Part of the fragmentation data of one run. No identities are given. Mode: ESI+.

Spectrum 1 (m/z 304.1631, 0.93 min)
70.0210 3
84.0404 4
86.0556 8
91.0152 12
98.0219 23
103.0168 3
110.0360 3
120.0467 25
129.0692 3
130.0325 6
144.0515 3
170.0706 3
172.0856 12
175.0595 12
200.0840 22
201.0879 3
217.1122 58
218.1156 7
245.1091 100
246.1129 11
287.1343 5
304.1607 11

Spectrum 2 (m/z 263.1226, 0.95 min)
70.0210 100
84.0406 31
86.0566 25
91.0150 44
95.0205 9
98.9373 38
103.0182 8
110.0358 28
112.0496 14
116.9515 11
120.0471 37
122.0362 7
129.0704 20
130.0334 23
132.0494 10
134.9656 7
157.0471 9
158.0296 9
159.0619 15
170.0329 16
175.0609 27
203.0576 14

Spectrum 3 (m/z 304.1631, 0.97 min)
70.0213 6
84.0392 6
86.0562 7
91.0148 11
98.0225 22
110.0355 6
112.0515 5
120.0469 25
129.0703 6
130.0309 4
147.0637 4
172.0837 9
175.0609 15
200.0831 30
201.0892 4
217.1118 63
218.1138 7
244.1263 5
245.1096 100
246.1134 7
287.1336 6
304.1613 12

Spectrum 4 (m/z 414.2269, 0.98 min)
70.0212 25
84.0036 4
84.0398 4
86.0564 11
110.0357 4
115.0518 4
120.0467 5
127.0535 4
129.0691 4
130.0174 31
131.0227 3
136.0440 3
143.0869 29
147.0463 76
148.0481 3
155.0533 4
171.0499 3
175.0926 3
211.1220 3
227.0818 16
244.1101 100
245.1116 9

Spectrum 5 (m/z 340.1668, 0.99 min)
70.0213 37
110.0354 86
120.0466 100
130.0179 25
130.0321 20
143.0505 16
147.0471 23
155.0596 51
171.0499 19
171.0851 32
175.0924 36
177.0759 42
227.0838 19
244.1094 18
249.0800 28
266.1071 59
284.1243 33
288.0953 30
298.0915 18
305.1214 43
316.1025 23
323.1327 44

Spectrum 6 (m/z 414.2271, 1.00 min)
70.0215 20
84.0394 3
86.0561 15
116.0359 3
120.0480 2
127.0534 2
129.0706 3
130.0173 33
143.0877 21
147.0470 82
148.0492 6
155.0529 3
171.0514 2
171.0875 3
175.0923 3
183.1224 2
197.0766 3
226.0979 3
227.0827 16
244.1097 100
245.1137 10

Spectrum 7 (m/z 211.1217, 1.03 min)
70.0212 100
84.0400 41
86.0558 26
91.0138 11
93.0062 13
98.0228 59
110.0355 88
114.0557 35
120.0447 9
123.0576 12
127.0554 11
137.0403 17
138.0960 64
141.0714 13
150.9396 13
153.0387 16
154.0452 83
155.1272 25
156.0480 11
167.1279 9
183.1225 18
211.1218 67

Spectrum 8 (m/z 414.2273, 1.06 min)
70.0213 26
84.0037 3
86.0196 4
86.0570 10
115.0516 5
120.0464 4
127.0540 4
129.0695 6
130.0169 25
136.0441 3
143.0509 3
143.0876 23
147.0469 66
155.0531 7
171.0505 4
171.0865 3
175.0925 3
183.1248 7
198.1004 3
227.0819 15
244.1093 100
245.1101 8

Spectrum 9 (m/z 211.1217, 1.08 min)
70.0213 88
72.8940 10
83.0205 24
84.0404 67
86.0569 28
91.0145 16
93.0061 12
95.0223 13
98.0210 29
110.0353 100
111.0394 10
112.0513 11
114.0578 39
120.0489 11
134.0287 11
137.0401 12
138.0970 78
153.0381 12
154.0450 81
155.1253 24
183.1229 23
211.1215 69

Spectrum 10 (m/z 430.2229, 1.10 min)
86.0197 83
86.0568 18
110.0352 18
120.0466 12
129.0704 22
130.0190 11
136.0434 14
143.0513 86
143.0865 33
144.0507 15
147.0465 19
155.0528 14
171.0498 100
172.0522 10
175.0924 9
189.1001 23
246.1348 14
260.1069 89
261.1080 17
302.1559 75
303.1579 10
345.1191 9

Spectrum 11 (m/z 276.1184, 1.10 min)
84.0041 11
84.0397 6
91.0152 9
98.9380 29
103.0165 6
110.0349 4
116.9517 8
120.0467 100
121.0501 5
130.0341 5
132.0489 5
136.0454 6
144.0494 7
146.0302 29
159.0637 6
170.0320 5
175.0608 6
186.0662 8
188.0469 24
191.0620 4
218.0871 5
231.0937 14

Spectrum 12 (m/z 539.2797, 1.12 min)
70.0208 15
120.0478 14
127.0541 100
155.0527 91
171.0491 18
203.0777 14
215.1162 65
250.0983 15
268.1120 17
272.1447 13
283.0949 9
298.0999 9
312.1542 10
325.1381 14
373.1588 8
385.1990 35
386.1989 9
422.1991 8
482.2555 27
483.2632 9
521.2687 9
539.2836 55

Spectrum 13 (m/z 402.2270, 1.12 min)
70.0216 22
72.0368 23
86.0188 14
86.0561 36
87.0157 15
110.0358 26
120.0477 13
127.0521 18
129.0688 61
133.0284 100
136.0431 25
143.0511 13
143.0886 24
147.0450 13
155.0539 26
157.0700 14
171.0850 51
231.1012 13
232.1086 13
280.0806 15
298.0969 26
316.1027 29

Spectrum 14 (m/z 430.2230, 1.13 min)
70.0213 15
84.0396 11
86.0199 75
86.0560 24
110.0365 15
127.0529 17
129.0698 14
130.0176 10
132.0696 12
136.0434 16
143.0506 100
143.0872 44
147.0462 21
155.0515 16
171.0493 96
189.0641 11
189.0963 20
260.1053 78
261.1088 18
302.1562 98
303.1562 12
345.1230 10

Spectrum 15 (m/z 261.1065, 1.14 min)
70.0210 15
84.0401 13
86.0566 10
91.0145 22
98.9377 91
107.0129 100
113.0356 17
116.9516 40
118.0304 9
119.0150 12
120.0465 36
129.0693 11
130.0314 12
134.9652 15
136.0440 49
141.0712 11
146.0297 22
154.0444 32
155.0531 19
169.1064 22
188.0469 13
197.1040 35

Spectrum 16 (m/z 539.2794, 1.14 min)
70.0212 16
120.0470 8
127.0538 100
128.0557 7
143.0506 7
155.0529 75
156.0558 9
171.0493 19
203.0794 9
215.1167 45
216.1208 7
250.0986 9
259.0895 11
268.1131 16
272.1443 11
283.0919 10
298.1042 9
325.1397 17
373.1674 6
385.1987 30
482.2566 22
539.2838 44

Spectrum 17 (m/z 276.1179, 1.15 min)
84.0039 14
84.0399 5
86.0549 4
91.0142 10
98.9384 18
103.0174 6
116.9517 12
118.0302 7
120.0471 100
121.0508 7
130.0330 5
132.0477 6
136.0435 6
144.0505 8
146.0293 21
150.9393 6
155.0560 5
170.0323 5
186.0655 11
188.0455 37
191.0611 6
231.0915 10

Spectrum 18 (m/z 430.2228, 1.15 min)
70.0218 19
86.0196 88
86.0560 16
101.0339 11
110.0365 12
120.0460 14
127.0530 15
129.0709 17
132.0674 12
136.0441 10
143.0507 85
143.0880 25
144.0540 11
171.0498 100
172.0528 12
189.0986 22
244.1099 11
260.1067 100
261.1098 28
302.1565 73
327.1115 14
345.1233 16

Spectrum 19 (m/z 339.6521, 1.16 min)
70.0213 7
86.0200 15
110.0355 13
116.0359 9
120.0467 100
121.0508 9
143.0508 16
155.0617 6
158.0635 15
159.0478 12
171.0511 18
175.0931 29
177.0763 36
187.0477 8
226.0995 5
227.0813 5
261.1056 5
266.1058 7
269.1083 6
300.1037 6
304.1496 5
326.1341 7

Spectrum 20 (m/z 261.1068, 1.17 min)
70.0209 17
84.0030 10
84.0401 15
91.0152 23
98.9376 99
107.0128 100
110.0352 11
113.0357 13
113.0724 9
116.9513 44
119.0148 12
120.0469 37
130.0326 11
134.9645 19
136.0439 54
141.0716 22
146.0303 16
154.0449 36
155.0526 24
169.1063 23
188.0461 13
197.1049 59

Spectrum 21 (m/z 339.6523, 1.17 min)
70.0216 9
86.0198 22
110.0360 12
112.0518 5
116.0364 7
120.0467 100
121.0502 7
141.0346 6
143.0508 10
155.0598 7
158.0638 12
159.0478 11
171.0497 14
173.0660 4
175.0922 22
177.0764 31
187.0470 5
227.0810 6
261.1067 6
266.1073 6
300.1016 5
326.1336 9

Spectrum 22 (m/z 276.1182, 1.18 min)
70.0218 7
84.0036 12
84.0413 6
91.0150 8
98.9374 35
103.0168 7
110.0358 6
116.9520 12
118.0307 7
120.0473 100
132.0482 10
134.9648 6
136.0435 9
144.0499 9
146.0305 43
159.0655 10
186.0682 12
188.0463 47
191.0614 8
205.0769 5
231.0931 13
233.1111 6

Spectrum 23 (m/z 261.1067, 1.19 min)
70.0215 15
84.0042 7
84.0393 10
91.0146 15
98.9376 71
107.0127 100
113.0356 14
113.0720 10
116.9513 29
119.0154 13
120.0465 24
134.9644 12
136.0439 59
141.0717 16
146.0287 10
147.0153 7
153.0367 6
154.0449 35
155.0523 17
169.1060 20
188.0460 7
197.1043 40

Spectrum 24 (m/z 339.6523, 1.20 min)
70.0210 7
86.0200 19
110.0355 12
115.0518 7
116.0356 15
120.0465 100
121.0514 9
129.0684 7
136.0457 5
143.0507 14
158.0630 18
159.0491 7
171.0501 19
175.0930 33
177.0758 34
235.0645 6
261.1048 7
269.1053 5
300.1036 5
304.1455 6
323.1342 6
326.1301 6

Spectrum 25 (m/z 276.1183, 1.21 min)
84.0043 11
84.0399 10
91.0151 16
98.9375 30
110.0346 7
112.0514 8
116.9511 21
117.0355 7
118.0312 12
120.0467 100
130.0327 9
132.0491 9
134.9643 16
136.0434 10
144.0510 22
146.0298 65
150.9384 8
159.0648 13
170.0342 9
186.0661 9
188.0456 83
231.0916 13

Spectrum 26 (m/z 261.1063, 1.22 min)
70.0214 14
84.0401 8
91.0148 14
98.0220 14
98.9377 34
107.0130 100
108.0154 5
113.0351 17
116.9509 13
119.0145 16
120.0468 15
134.9643 5
136.0442 79
141.0713 9
147.0142 7
153.0364 6
154.0444 45
155.0524 26
169.1063 8
188.0831 7
197.1052 24
261.1052 9

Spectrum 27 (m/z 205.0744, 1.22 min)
84.0400 3
91.0154 27
102.9302 3
103.0170 33
104.0198 4
105.0328 3
114.0067 15
115.0195 5
117.0233 11
118.0305 10
120.0468 100
120.9737 3
121.0503 5
130.0334 9
131.0179 7
131.0375 2
132.0485 24
142.0365 2
143.0419 5
144.0519 3
146.0302 4
162.9904 4

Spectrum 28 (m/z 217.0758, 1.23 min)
98.9374 47
103.0169 2
110.0358 3
115.0190 4
116.9511 16
117.0353 4
128.0160 3
130.0323 5
132.9269 9
134.9648 8
142.9236 3
143.0422 15
144.0502 100
145.0539 6
150.9393 10
152.9779 3
155.0317 3

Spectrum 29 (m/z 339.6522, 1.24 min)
70.0214 5
86.0195 16
110.0350 13
116.0370 7
120.0469 100
121.0508 7
129.0696 7
136.0447 9
141.0345 8
143.0508 14
155.0564 7
158.0645 11
159.0485 10
171.0496 15
175.0932 22
177.0767 33
227.0817 5
235.0640 9
261.1067 21
269.1090 5
292.9725 9
322.1018 5

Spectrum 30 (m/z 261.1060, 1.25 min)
70.0213 13
91.0148 12
98.0224 17
98.9375 16
107.0129 100
108.0165 5
113.0359 15
114.0195 3
116.9512 6
119.0147 16
120.0463 7
136.0443 82
137.0455 5
141.0711 3
147.0138 7
153.0374 5
154.0450 46
155.0524 23
169.1060 4
188.0824 6
197.1044 9
261.1060 7

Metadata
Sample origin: Paenibacillus
Instrument: impact HD
Preparation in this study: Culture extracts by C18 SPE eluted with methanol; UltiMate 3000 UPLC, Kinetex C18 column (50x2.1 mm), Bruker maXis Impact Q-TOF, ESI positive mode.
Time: 96 h
Material: bacterial culture extract
Medium: BHI
Data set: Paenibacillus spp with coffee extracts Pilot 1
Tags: Paenibacillus, Coffee
